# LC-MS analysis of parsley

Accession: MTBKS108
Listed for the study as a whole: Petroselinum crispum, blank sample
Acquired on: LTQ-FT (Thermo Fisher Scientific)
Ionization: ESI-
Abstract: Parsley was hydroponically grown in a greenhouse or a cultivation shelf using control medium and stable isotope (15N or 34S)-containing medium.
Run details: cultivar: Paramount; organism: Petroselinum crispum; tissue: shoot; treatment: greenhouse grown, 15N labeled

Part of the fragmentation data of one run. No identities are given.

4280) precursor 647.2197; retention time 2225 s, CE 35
303.367[57]
417.281[36]
443.056[33]
485.385[86]
489.198[17]
527.264[30]
528.120[44]
535.346[25]
603.249[78]
613.631[43]
629.276[100]

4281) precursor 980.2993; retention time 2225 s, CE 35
419.814[41]
818.608[77]
893.107[44]
958.540[100]

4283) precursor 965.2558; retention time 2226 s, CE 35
304.911[9]
477.229[100]
639.211[85]
744.711[9]
785.238[9]
801.630[57]
802.852[8]
807.672[9]
833.294[9]
903.599[17]

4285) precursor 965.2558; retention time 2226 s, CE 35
315.031[35]
477.256[20]
478.219[69]
639.217[62]
640.234[100]
767.156[9]
782.082[14]
785.309[18]
930.507[13]
948.365[32]

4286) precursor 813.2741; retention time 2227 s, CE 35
486.660[15]
487.326[100]
609.225[24]
651.278[13]
697.395[5]
768.654[5]
795.252[3]

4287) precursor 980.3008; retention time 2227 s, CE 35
536.484[100]
653.866[24]
655.528[43]
686.855[53]
716.521[53]
814.410[24]
849.325[43]
855.472[43]

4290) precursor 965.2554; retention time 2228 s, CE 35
477.248[100]
478.277[88]
496.250[13]
519.449[10]
549.115[5]
639.248[69]
640.146[91]
641.317[12]
875.549[3]
906.461[4]
945.853[8]

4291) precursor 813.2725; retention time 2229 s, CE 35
487.241[100]
609.206[8]
651.218[7]

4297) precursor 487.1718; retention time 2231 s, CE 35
148.063[3]
161.051[4]
162.032[4]
163.005[17]
177.126[8]
191.011[85]
205.167[29]
221.037[11]
279.231[5]
307.129[100]
325.096[20]
459.297[12]
469.207[29]

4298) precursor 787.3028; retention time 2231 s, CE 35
293.016[4]
325.085[100]
461.193[42]
768.930[4]

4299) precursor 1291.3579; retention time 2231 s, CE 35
839.403[23]
1059.898[49]
1242.848[100]
1250.169[78]
1271.649[23]

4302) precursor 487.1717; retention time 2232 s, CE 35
147.992[4]
160.939[4]
161.965[5]
163.032[14]
177.095[8]
191.037[93]
205.026[36]
221.099[11]
279.245[4]
306.248[6]
307.189[100]
325.087[20]
459.344[9]
469.304[25]

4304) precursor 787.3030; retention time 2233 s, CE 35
325.056[100]
461.186[31]
769.298[3]

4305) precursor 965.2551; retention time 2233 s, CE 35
311.162[20]
388.060[44]
431.386[28]
477.297[85]
521.157[62]
573.390[25]
584.774[60]
593.112[28]
641.344[30]
647.436[47]
755.288[32]
787.276[29]
887.346[65]
949.207[100]

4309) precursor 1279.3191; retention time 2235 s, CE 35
931.524[100]
954.484[22]
1257.218[21]

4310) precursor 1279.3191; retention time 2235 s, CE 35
507.374[38]
609.470[13]
631.248[14]
931.553[100]
932.379[20]
950.475[66]
1146.192[33]
1191.295[38]
1261.442[12]

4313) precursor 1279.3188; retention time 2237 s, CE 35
727.539[26]
930.424[38]
931.246[100]
942.620[82]

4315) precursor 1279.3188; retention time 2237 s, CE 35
477.386[19]
793.197[16]
920.594[39]
931.277[100]
932.358[26]
949.342[16]
1086.204[22]
1236.203[20]
1262.699[24]

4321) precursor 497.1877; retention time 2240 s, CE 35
173.019[39]
244.911[7]
275.057[24]
335.142[100]
437.216[11]
453.213[12]
461.215[5]

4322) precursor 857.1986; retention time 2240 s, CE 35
609.223[15]
813.198[100]

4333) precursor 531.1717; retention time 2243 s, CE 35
327.158[7]
369.149[5]
413.238[21]
431.252[19]
473.029[66]
485.279[4]
487.079[100]
513.030[18]

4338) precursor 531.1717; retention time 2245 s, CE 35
413.133[16]
431.157[15]
473.193[46]
487.101[100]
513.090[15]

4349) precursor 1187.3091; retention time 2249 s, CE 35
719.367[100]

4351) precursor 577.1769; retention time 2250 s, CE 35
247.117[44]
427.308[27]
433.419[36]
454.739[32]
456.242[43]
457.287[48]
487.160[30]
517.290[39]
531.186[63]
533.198[63]
535.030[36]
545.236[28]
547.157[70]
559.421[100]

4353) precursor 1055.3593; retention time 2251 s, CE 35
553.538[74]
627.715[100]
696.279[68]
731.134[68]
929.646[45]
1037.610[74]

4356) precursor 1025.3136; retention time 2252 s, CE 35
617.366[58]
646.004[16]
731.487[64]
995.470[100]
1007.292[51]

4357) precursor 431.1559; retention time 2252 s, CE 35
136.975[100]
179.104[8]
191.165[5]
269.124[4]
293.169[4]
299.063[24]
311.156[12]
387.102[10]

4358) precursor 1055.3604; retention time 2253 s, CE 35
413.300[100]
489.444[26]
593.062[23]
594.435[36]
867.678[38]
923.440[51]

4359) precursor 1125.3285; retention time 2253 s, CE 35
963.067[100]
1081.164[74]

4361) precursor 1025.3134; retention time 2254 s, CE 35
844.916[25]
916.157[50]
939.658[31]
953.577[100]
995.782[20]
1007.581[30]

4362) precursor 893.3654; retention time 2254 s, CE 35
297.179[16]
386.796[37]
430.319[97]
431.066[47]
461.334[32]
487.173[94]
593.018[19]
681.438[23]
687.322[19]
725.398[39]
771.270[50]
841.543[26]
849.483[41]
875.068[100]

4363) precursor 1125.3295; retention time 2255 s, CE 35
313.127[78]
594.943[57]
1107.239[100]

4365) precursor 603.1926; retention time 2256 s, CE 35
413.138[12]
431.251[100]
465.274[3]
585.167[15]

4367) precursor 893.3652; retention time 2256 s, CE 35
327.402[32]
361.278[26]
386.834[49]
413.197[12]
431.101[100]
461.100[17]
487.224[46]
499.671[11]
505.218[30]
531.141[27]
669.297[12]
857.500[18]
874.049[18]
875.412[21]

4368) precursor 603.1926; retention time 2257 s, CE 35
413.195[13]
431.178[100]
465.261[4]
585.158[15]

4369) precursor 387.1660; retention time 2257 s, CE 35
160.860[6]
162.996[24]
165.030[64]
179.217[7]
181.075[11]
183.146[27]
191.174[7]
202.831[5]
225.163[78]
327.029[100]
329.241[13]
339.299[7]
343.295[4]
345.156[32]

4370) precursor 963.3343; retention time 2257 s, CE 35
503.384[48]
616.730[39]
737.177[28]
783.151[97]
787.450[30]
800.991[20]
829.414[69]
875.525[36]
918.878[100]
945.838[33]

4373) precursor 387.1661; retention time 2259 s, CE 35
160.928[78]
163.087[69]
165.104[72]
205.059[30]
225.142[100]
254.036[29]
265.206[47]
273.160[29]
327.135[81]
345.150[63]
357.011[76]
359.383[44]
369.089[60]
372.245[30]

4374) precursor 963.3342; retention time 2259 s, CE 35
766.860[33]
801.407[91]
806.872[57]
831.325[55]
838.956[45]
847.664[48]
869.031[76]
925.205[100]

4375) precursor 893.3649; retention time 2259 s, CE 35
387.813[32]
404.224[30]
477.235[28]
488.326[33]
514.197[39]
629.584[47]
720.043[24]
732.167[25]
756.024[23]
792.748[27]
800.865[48]
849.739[43]
850.388[86]
876.422[100]

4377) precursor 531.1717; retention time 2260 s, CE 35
301.200[8]
413.128[3]
414.079[8]
415.138[8]
432.228[5]
486.411[4]
488.082[100]
489.099[7]
514.080[13]
515.112[16]

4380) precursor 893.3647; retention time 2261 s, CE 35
382.981[81]
430.210[32]
461.666[59]
514.233[65]
596.843[27]
615.280[62]
648.152[37]
770.725[34]
807.340[31]
832.655[100]
833.819[31]
850.303[89]
858.040[27]
864.404[90]

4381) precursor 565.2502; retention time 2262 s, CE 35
389.218[3]
401.294[4]
402.204[10]
403.260[7]
519.235[100]
521.362[3]
547.197[5]

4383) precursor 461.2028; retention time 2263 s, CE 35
148.867[15]
160.932[5]
190.974[13]
192.086[6]
233.041[28]
234.082[24]
293.067[100]
294.177[78]
299.126[11]
330.223[3]
342.249[4]
444.257[16]

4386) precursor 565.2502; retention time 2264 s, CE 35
402.167[7]
519.265[100]

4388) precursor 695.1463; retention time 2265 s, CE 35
489.169[10]
519.242[6]
565.238[3]
650.424[18]
651.242[100]
677.326[3]

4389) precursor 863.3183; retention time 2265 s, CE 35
343.173[24]
415.084[28]
430.929[47]
461.207[25]
594.939[25]
609.327[29]
651.150[28]
727.607[25]
741.042[45]
761.597[26]
777.332[25]
819.286[87]
843.071[36]
845.399[100]

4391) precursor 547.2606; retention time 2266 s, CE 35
209.212[7]
275.141[6]
357.128[11]
371.221[9]
385.069[7]
457.163[13]
461.043[7]
467.274[7]
487.139[16]
499.248[10]
501.299[100]
503.155[22]
515.183[7]
529.267[23]

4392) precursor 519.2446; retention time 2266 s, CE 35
161.008[27]
179.060[9]
189.039[10]
191.071[25]
193.059[16]
207.048[13]
225.210[30]
233.091[100]
293.079[78]
343.213[32]
357.183[62]
387.190[79]
489.954[12]
501.292[64]

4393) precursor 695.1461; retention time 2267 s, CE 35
489.203[9]
519.427[4]
650.387[21]
651.131[100]
677.283[3]

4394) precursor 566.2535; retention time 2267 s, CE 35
389.296[4]
402.387[5]
403.261[6]
404.176[12]
434.124[5]
461.223[4]
506.245[7]
519.308[20]
520.272[100]
522.319[6]
529.262[5]
532.102[5]
547.488[33]
548.240[14]

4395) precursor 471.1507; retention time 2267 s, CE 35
150.922[4]
188.932[3]
263.130[100]
326.908[4]
351.286[5]
393.388[5]
399.304[5]
409.136[7]
410.791[5]
413.273[3]
424.858[5]
427.375[8]
435.249[3]
453.386[19]

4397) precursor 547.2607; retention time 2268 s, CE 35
209.132[6]
357.090[5]
371.282[7]
385.042[8]
415.167[8]
417.234[7]
418.313[5]
457.110[13]
501.252[100]
502.571[3]
503.282[11]
528.149[4]
529.224[28]

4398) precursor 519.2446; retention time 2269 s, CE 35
161.023[34]
179.029[9]
189.134[8]
191.139[14]
193.149[11]
207.165[8]
225.140[26]
232.981[100]
293.146[73]
343.331[37]
357.290[23]
365.002[9]
387.244[70]
501.275[70]

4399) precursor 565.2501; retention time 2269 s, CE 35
390.448[12]
403.253[27]
404.038[9]
415.456[9]
434.294[17]
461.823[7]
476.749[7]
505.527[10]
519.516[46]
520.282[89]
523.583[8]
529.210[19]
547.285[100]
548.226[38]

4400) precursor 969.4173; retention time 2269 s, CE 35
793.376[100]
925.630[18]
939.391[56]

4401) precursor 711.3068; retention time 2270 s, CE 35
313.187[7]
355.139[4]
373.230[31]
487.368[3]
505.081[6]
529.324[3]
531.390[4]
535.271[4]
549.248[11]
625.304[4]
651.201[4]
667.259[100]
693.302[10]

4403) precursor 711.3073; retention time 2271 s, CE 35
249.138[3]
313.275[10]
373.235[29]
487.341[7]
505.039[7]
549.377[10]
589.282[4]
621.288[4]
623.214[5]
651.423[4]
666.584[10]
667.281[100]
693.226[11]

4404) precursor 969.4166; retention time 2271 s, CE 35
787.055[100]

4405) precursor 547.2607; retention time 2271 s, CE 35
371.264[5]
385.011[4]
414.706[4]
443.204[4]
457.273[4]
487.189[5]
499.076[5]
501.226[100]
502.189[26]
503.309[8]
504.289[4]
518.384[4]
529.180[30]
530.220[21]

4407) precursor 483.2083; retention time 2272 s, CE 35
175.064[8]
301.318[10]
307.301[22]
320.070[8]
321.091[15]
351.191[84]
393.129[7]
403.186[11]
423.240[24]
437.273[81]
439.153[11]
447.242[9]
464.243[100]
465.183[78]

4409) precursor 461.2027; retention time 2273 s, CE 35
148.940[9]
160.963[6]
191.108[10]
233.111[38]
293.123[100]
443.301[11]

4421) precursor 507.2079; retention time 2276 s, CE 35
461.241[100]

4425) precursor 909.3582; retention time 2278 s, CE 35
275.260[31]
507.122[48]
553.110[58]
601.061[34]
615.533[39]
647.281[58]
663.224[61]
672.947[31]
729.352[34]
788.984[48]
839.334[32]
849.239[42]
873.653[53]
891.327[100]

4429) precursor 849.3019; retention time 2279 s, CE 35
297.184[11]
459.443[10]
493.187[13]
507.405[11]
617.515[30]
629.138[15]
686.712[11]
687.397[27]
761.569[10]
765.715[10]
787.270[11]
805.173[60]
829.230[100]
831.398[37]

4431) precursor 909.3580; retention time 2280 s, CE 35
347.846[26]
435.683[47]
458.988[30]
485.113[47]
539.480[23]
601.351[36]
732.987[31]
737.186[29]
763.093[19]
769.655[30]
773.135[24]
777.085[62]
781.876[69]
891.415[100]

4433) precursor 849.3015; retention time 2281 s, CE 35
403.415[21]
447.143[16]
485.220[17]
673.515[13]
706.945[15]
729.649[13]
759.417[15]
781.344[20]
804.975[29]
805.584[20]
817.274[18]
829.076[100]
830.040[25]
831.234[42]

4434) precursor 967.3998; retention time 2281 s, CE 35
391.171[24]
492.522[19]
564.896[56]
703.114[100]
787.049[16]
845.358[81]
905.031[41]
949.544[21]

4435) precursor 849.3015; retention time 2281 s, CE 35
374.717[24]
474.322[37]
508.263[44]
520.451[20]
524.454[20]
526.803[22]
548.790[35]
641.294[34]
718.221[27]
748.272[26]
762.333[30]
805.805[34]
830.373[100]
832.448[71]

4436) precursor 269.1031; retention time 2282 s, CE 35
101.059[13]
113.034[7]
148.983[20]
150.976[10]
159.050[11]
160.961[100]
181.177[7]
182.943[4]
196.945[5]
201.198[8]
225.137[44]
226.772[7]
241.251[6]

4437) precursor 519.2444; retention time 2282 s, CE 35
160.892[46]
191.189[17]
225.155[29]
226.159[15]
233.082[100]
234.127[35]
293.127[92]
294.089[41]
344.277[17]
365.190[17]
387.185[79]
388.248[61]
501.278[38]
502.374[63]

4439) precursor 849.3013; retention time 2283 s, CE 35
418.258[19]
457.030[12]
458.320[47]
510.013[41]
572.256[12]
623.016[17]
660.177[21]
717.213[32]
718.632[33]
734.484[22]
759.887[100]
802.447[8]
806.385[71]
830.356[64]

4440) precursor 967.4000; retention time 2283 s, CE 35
785.504[29]
923.554[32]
949.358[100]

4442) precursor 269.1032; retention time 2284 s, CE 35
100.933[10]
113.049[9]
142.939[4]
149.049[6]
150.956[6]
158.987[4]
160.956[100]
183.103[7]
201.002[4]
225.097[35]
226.155[6]
227.057[4]

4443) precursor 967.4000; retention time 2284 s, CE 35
521.520[45]
638.986[44]
722.590[71]
835.796[25]
836.412[13]
853.220[40]
856.022[70]
877.870[100]
904.179[78]
937.731[62]

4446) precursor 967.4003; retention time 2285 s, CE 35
401.149[22]
526.188[15]
564.422[17]
566.266[22]
639.405[18]
792.235[9]
834.132[16]
846.530[22]
950.319[100]

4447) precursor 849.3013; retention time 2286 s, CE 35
324.314[9]
361.225[8]
431.302[8]
434.747[7]
456.813[7]
510.069[25]
649.482[8]
675.359[9]
720.148[100]
729.425[13]
745.670[11]
791.135[8]
807.887[23]
833.681[29]

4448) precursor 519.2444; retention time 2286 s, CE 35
161.132[12]
162.104[9]
191.085[10]
207.167[7]
208.061[7]
225.038[42]
226.092[32]
233.089[100]
234.163[42]
293.056[60]
294.173[44]
366.165[16]
388.314[56]
502.314[56]

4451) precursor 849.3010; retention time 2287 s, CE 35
451.125[26]
484.048[12]
509.688[23]
519.493[8]
564.394[16]
663.089[8]
720.256[100]
735.589[16]
761.550[9]
806.822[9]
807.445[51]
814.940[8]
830.957[34]
833.090[34]

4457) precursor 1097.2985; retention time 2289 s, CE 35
920.721[37]
1045.929[100]

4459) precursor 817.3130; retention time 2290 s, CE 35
355.155[100]
371.076[24]
401.212[18]
461.209[24]
505.033[7]
520.136[7]
557.454[6]
641.302[10]
655.323[9]
685.120[20]
697.338[15]
755.261[6]
773.157[37]
799.068[6]

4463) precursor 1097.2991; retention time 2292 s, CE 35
842.408[47]
935.634[95]
994.398[100]
1006.815[79]

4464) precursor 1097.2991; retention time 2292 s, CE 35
564.080[19]
662.124[56]
677.852[22]
685.858[29]
695.109[29]
806.141[20]
836.334[28]
1054.070[20]
1080.240[100]

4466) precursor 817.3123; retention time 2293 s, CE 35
355.112[100]
371.134[27]
401.213[35]
449.427[5]
461.168[12]
519.419[4]
640.830[6]
641.737[6]
683.351[7]
737.247[6]
755.344[6]
772.918[48]
773.569[6]
799.169[11]

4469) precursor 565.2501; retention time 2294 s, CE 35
519.280[100]

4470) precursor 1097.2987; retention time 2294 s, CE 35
669.398[100]

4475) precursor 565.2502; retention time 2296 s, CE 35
518.183[4]
519.293[100]

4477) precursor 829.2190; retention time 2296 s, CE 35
240.077[5]
255.088[6]
283.068[11]
284.163[11]
295.171[3]
298.326[16]
299.082[86]
313.205[15]
341.151[11]
427.199[4]
515.402[3]
605.209[7]
623.185[100]
637.334[3]

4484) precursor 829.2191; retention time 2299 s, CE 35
239.100[4]
240.013[6]
255.078[9]
265.181[3]
283.132[9]
284.106[10]
298.125[13]
299.183[96]
313.162[15]
341.233[11]
353.119[4]
515.250[6]
605.230[7]
623.201[100]

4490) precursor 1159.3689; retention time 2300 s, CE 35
435.051[16]
667.305[100]
827.206[22]
1069.453[34]
1115.138[73]

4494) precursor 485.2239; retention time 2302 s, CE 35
379.350[5]
439.322[100]
